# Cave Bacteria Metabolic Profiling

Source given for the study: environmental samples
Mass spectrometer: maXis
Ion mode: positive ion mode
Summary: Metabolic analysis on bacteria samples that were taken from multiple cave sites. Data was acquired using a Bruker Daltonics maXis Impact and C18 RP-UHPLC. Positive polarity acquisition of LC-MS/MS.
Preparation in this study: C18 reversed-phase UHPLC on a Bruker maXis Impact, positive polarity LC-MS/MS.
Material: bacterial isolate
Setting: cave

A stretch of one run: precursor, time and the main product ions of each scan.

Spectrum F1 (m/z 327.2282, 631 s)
mz <- c(88.080, 116.111, 129.075, 151.104, 192.875, 194.872, 202.868, 210.887, 217.169, 220.866, 221.129, 222.865, 233.898, 238.878, 243.877, 248.200, 325.220, 327.227)
I <- c(62, 51, 47, 48, 94, 78, 49, 87, 55, 60, 53, 64, 128, 47, 55, 50, 54, 999)

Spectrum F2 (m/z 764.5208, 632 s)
mz <- c(117.091, 157.106, 175.133, 177.120, 186.125, 195.149, 409.266, 438.284, 496.329, 525.844, 554.370, 554.863, 621.417, 679.458, 680.465, 690.955, 737.494, 764.523)
I <- c(157, 124, 129, 126, 141, 112, 150, 141, 170, 125, 131, 197, 130, 115, 122, 114, 181, 999)

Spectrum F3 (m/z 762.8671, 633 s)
mz <- c(175.136, 186.123, 380.739, 389.248, 409.263, 438.283, 447.292, 467.800, 496.323, 496.823, 525.343, 525.853, 563.372, 621.419, 679.466, 680.462, 729.014, 737.496)
I <- c(573, 513, 438, 557, 999, 600, 545, 517, 715, 430, 809, 442, 513, 517, 707, 494, 482, 652)

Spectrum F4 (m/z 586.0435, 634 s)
mz <- c(63.058, 159.127, 175.089, 177.163, 210.914, 230.997, 235.167, 253.077, 285.025, 375.249, 400.049, 437.782, 475.989, 558.013, 559.026, 560.025, 583.468, 586.049)
I <- c(109, 150, 123, 111, 120, 127, 109, 118, 123, 113, 116, 120, 272, 999, 143, 116, 123, 343)

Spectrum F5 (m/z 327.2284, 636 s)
mz <- c(97.029, 115.963, 187.147, 192.877, 194.869, 198.916, 202.864, 210.883, 215.891, 220.877, 230.864, 235.894, 243.883, 245.874, 256.895, 263.893, 325.213, 327.228)
I <- c(64, 66, 67, 74, 84, 80, 69, 156, 131, 132, 64, 72, 68, 77, 75, 81, 223, 999)

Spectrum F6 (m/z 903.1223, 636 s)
mz <- c(117.089, 157.105, 157.121, 175.130, 186.127, 215.146, 233.173, 244.166, 447.294, 505.329, 563.373, 621.420, 622.420, 679.462, 737.496, 795.531, 901.607, 903.122)
I <- c(87, 90, 89, 90, 54, 80, 37, 67, 85, 43, 62, 46, 51, 67, 48, 48, 83, 999)

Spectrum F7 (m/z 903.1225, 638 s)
mz <- c(99.079, 117.089, 157.122, 186.121, 215.144, 389.247, 447.291, 505.329, 506.340, 563.371, 621.414, 679.454, 680.464, 737.504, 795.545, 854.592, 901.612, 903.121)
I <- c(41, 72, 47, 55, 68, 53, 47, 139, 42, 73, 91, 68, 66, 44, 44, 57, 73, 999)

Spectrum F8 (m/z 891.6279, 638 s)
mz <- c(117.090, 157.119, 175.131, 186.123, 215.142, 233.175, 389.249, 447.289, 505.334, 563.372, 621.412, 679.462, 735.485, 737.500, 738.497, 795.543, 854.582, 888.091)
I <- c(774, 441, 579, 496, 301, 464, 600, 999, 703, 575, 466, 299, 301, 402, 320, 451, 310, 355)

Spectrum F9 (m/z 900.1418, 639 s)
mz <- c(115.074, 117.090, 157.123, 175.133, 186.123, 215.167, 233.175, 273.188, 389.249, 447.290, 505.332, 563.373, 621.415, 679.455, 680.451, 737.497, 795.538, 853.579)
I <- c(320, 881, 351, 355, 872, 415, 550, 328, 473, 509, 886, 671, 426, 835, 313, 999, 375, 648)

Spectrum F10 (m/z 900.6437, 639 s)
mz <- c(117.092, 157.102, 157.121, 175.132, 186.122, 215.144, 233.174, 389.252, 447.292, 505.332, 563.375, 564.376, 621.417, 622.411, 679.457, 737.499, 738.502, 795.540)
I <- c(912, 450, 514, 999, 619, 593, 485, 777, 961, 903, 813, 568, 419, 427, 749, 478, 492, 549)

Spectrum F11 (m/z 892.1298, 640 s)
mz <- c(117.091, 175.134, 186.123, 206.144, 215.143, 233.174, 313.196, 389.250, 447.289, 505.333, 563.374, 564.376, 621.413, 677.445, 679.463, 737.492, 738.496, 795.544)
I <- c(864, 471, 521, 203, 262, 371, 230, 726, 999, 473, 666, 208, 362, 353, 394, 269, 326, 280)

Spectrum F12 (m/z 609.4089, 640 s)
mz <- c(117.091, 186.124, 232.116, 313.204, 350.225, 380.240, 380.765, 389.249, 409.267, 438.279, 438.789, 447.290, 458.292, 467.307, 496.323, 564.380, 583.382, 609.408)
I <- c(77, 102, 71, 100, 89, 79, 87, 106, 130, 127, 135, 130, 73, 76, 85, 95, 95, 999)

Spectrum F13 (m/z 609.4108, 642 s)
mz <- c(99.082, 117.092, 157.111, 161.094, 255.156, 351.221, 351.725, 380.249, 380.372, 389.253, 438.295, 447.287, 449.311, 505.336, 506.345, 563.381, 604.417, 609.411)
I <- c(134, 91, 79, 80, 124, 131, 140, 116, 80, 166, 90, 74, 121, 100, 83, 77, 87, 999)

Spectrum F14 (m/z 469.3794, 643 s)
mz <- c(88.026, 123.117, 155.036, 165.059, 185.010, 189.835, 203.022, 241.072, 260.111, 277.280, 287.169, 344.202, 466.532, 467.289, 467.408, 467.452, 467.535, 469.381)
I <- c(65, 62, 52, 61, 75, 53, 70, 52, 53, 65, 124, 56, 92, 65, 59, 71, 54, 999)

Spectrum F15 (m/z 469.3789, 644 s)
mz <- c(104.970, 131.001, 160.124, 172.990, 185.009, 190.172, 229.053, 253.062, 287.174, 287.214, 288.173, 314.080, 339.180, 340.189, 343.229, 466.542, 467.539, 469.383)
I <- c(47, 55, 52, 50, 69, 47, 45, 44, 156, 50, 48, 48, 52, 69, 45, 60, 46, 999)

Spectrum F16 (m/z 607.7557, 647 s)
mz <- c(79.063, 87.040, 175.135, 197.140, 234.183, 313.195, 325.178, 351.220, 380.242, 380.756, 389.256, 408.796, 438.276, 466.310, 467.809, 468.308, 503.324, 559.467)
I <- c(622, 568, 821, 500, 459, 999, 547, 897, 848, 671, 780, 513, 732, 479, 561, 650, 561, 588)

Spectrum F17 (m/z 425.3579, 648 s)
mz <- c(130.997, 142.997, 155.036, 157.017, 158.995, 170.993, 173.010, 174.989, 181.051, 185.015, 186.980, 189.006, 191.000, 195.064, 199.020, 203.024, 213.040, 425.357)
I <- c(117, 105, 97, 87, 141, 176, 132, 254, 122, 255, 88, 109, 162, 106, 105, 92, 98, 999)

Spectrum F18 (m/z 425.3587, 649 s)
mz <- c(142.997, 156.977, 158.996, 160.988, 172.993, 174.992, 175.997, 176.986, 179.001, 184.982, 185.010, 187.005, 199.022, 199.062, 221.085, 341.198, 359.205, 425.359)
I <- c(163, 157, 205, 140, 130, 241, 128, 168, 124, 121, 236, 163, 166, 130, 128, 152, 159, 999)

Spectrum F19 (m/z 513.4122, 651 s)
mz <- c(87.055, 111.011, 116.961, 167.993, 177.134, 185.070, 228.237, 233.120, 256.264, 283.266, 284.276, 287.174, 288.182, 307.113, 453.208, 469.375, 470.379, 513.411)
I <- c(103, 85, 86, 81, 84, 76, 74, 108, 144, 120, 86, 167, 77, 75, 77, 214, 110, 999)

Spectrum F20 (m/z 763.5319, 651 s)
mz <- c(117.091, 157.105, 175.133, 247.836, 351.224, 380.245, 380.749, 389.251, 409.270, 438.789, 467.308, 496.324, 496.832, 505.330, 525.350, 717.522, 737.498, 763.530)
I <- c(502, 246, 426, 399, 621, 486, 259, 373, 568, 293, 238, 362, 240, 420, 404, 444, 386, 999)

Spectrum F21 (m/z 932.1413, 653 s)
mz <- c(101.096, 117.092, 157.125, 175.130, 233.170, 244.164, 447.296, 505.329, 563.376, 621.416, 622.416, 680.471, 737.501, 739.493, 796.536, 854.587, 930.630, 932.142)
I <- c(43, 57, 44, 50, 55, 47, 109, 44, 76, 53, 58, 50, 58, 44, 48, 49, 177, 999)

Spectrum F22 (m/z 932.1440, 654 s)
mz <- c(115.073, 117.092, 175.131, 176.136, 206.139, 215.141, 273.185, 313.195, 331.241, 447.293, 563.373, 621.428, 622.437, 679.456, 737.491, 853.571, 930.634, 932.141)
I <- c(65, 61, 61, 72, 67, 51, 64, 48, 52, 93, 69, 93, 51, 70, 102, 60, 62, 999)

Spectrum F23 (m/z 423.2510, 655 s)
mz <- c(157.015, 158.995, 165.021, 167.010, 167.033, 170.996, 173.011, 174.989, 183.041, 184.985, 185.009, 189.005, 195.067, 199.024, 200.996, 321.150, 341.200, 421.234)
I <- c(378, 756, 494, 498, 600, 554, 572, 996, 378, 681, 459, 999, 455, 512, 491, 516, 392, 480)

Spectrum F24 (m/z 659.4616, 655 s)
mz <- c(117.991, 134.086, 147.081, 162.013, 213.090, 214.104, 254.243, 263.201, 291.228, 316.198, 327.228, 334.375, 419.253, 437.208, 464.851, 539.476, 657.496, 659.462)
I <- c(23, 25, 24, 27, 24, 26, 25, 25, 24, 25, 36, 23, 61, 25, 27, 28, 25, 999)

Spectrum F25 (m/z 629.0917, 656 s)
mz <- c(117.091, 174.070, 313.199, 331.204, 351.223, 371.240, 389.250, 409.266, 447.294, 467.294, 474.305, 496.327, 505.334, 563.371, 584.448, 586.441, 621.407, 629.092)
I <- c(72, 83, 63, 60, 87, 53, 63, 90, 58, 64, 56, 102, 131, 113, 55, 78, 68, 999)

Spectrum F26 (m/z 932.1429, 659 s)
mz <- c(99.082, 117.093, 157.121, 175.133, 186.125, 215.148, 389.251, 447.292, 505.332, 506.330, 563.378, 621.416, 679.457, 737.498, 738.501, 795.544, 854.589, 932.142)
I <- c(37, 70, 60, 67, 47, 37, 57, 39, 55, 40, 54, 51, 52, 43, 48, 50, 27, 999)

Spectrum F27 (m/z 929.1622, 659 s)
mz <- c(99.081, 117.091, 157.118, 175.132, 186.123, 233.174, 244.165, 389.247, 447.291, 505.332, 563.371, 621.420, 679.460, 680.466, 737.503, 738.508, 795.541, 853.577)
I <- c(277, 433, 485, 716, 784, 510, 525, 416, 614, 999, 511, 789, 771, 291, 672, 370, 349, 490)

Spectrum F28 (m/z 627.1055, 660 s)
mz <- c(117.091, 302.207, 380.248, 389.248, 409.263, 438.287, 439.285, 447.291, 467.307, 496.320, 505.334, 554.362, 563.377, 621.415, 622.423, 623.019, 624.034, 624.379)
I <- c(371, 352, 495, 939, 330, 347, 341, 452, 336, 347, 891, 406, 355, 325, 336, 411, 999, 387)

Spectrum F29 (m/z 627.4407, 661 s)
mz <- c(117.095, 175.130, 186.121, 215.145, 313.194, 380.246, 389.251, 438.282, 447.290, 467.306, 496.333, 506.331, 525.348, 563.374, 621.418, 622.412, 624.030, 625.379)
I <- c(557, 569, 675, 553, 667, 608, 999, 877, 829, 932, 620, 679, 731, 790, 940, 577, 880, 494)

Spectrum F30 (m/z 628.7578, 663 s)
mz <- c(157.101, 174.074, 175.129, 215.143, 322.199, 327.229, 380.241, 389.253, 409.266, 409.763, 438.283, 447.292, 467.287, 496.325, 525.345, 525.860, 563.371, 628.756)
I <- c(55, 62, 94, 80, 51, 54, 55, 172, 108, 123, 61, 160, 55, 59, 53, 51, 108, 999)
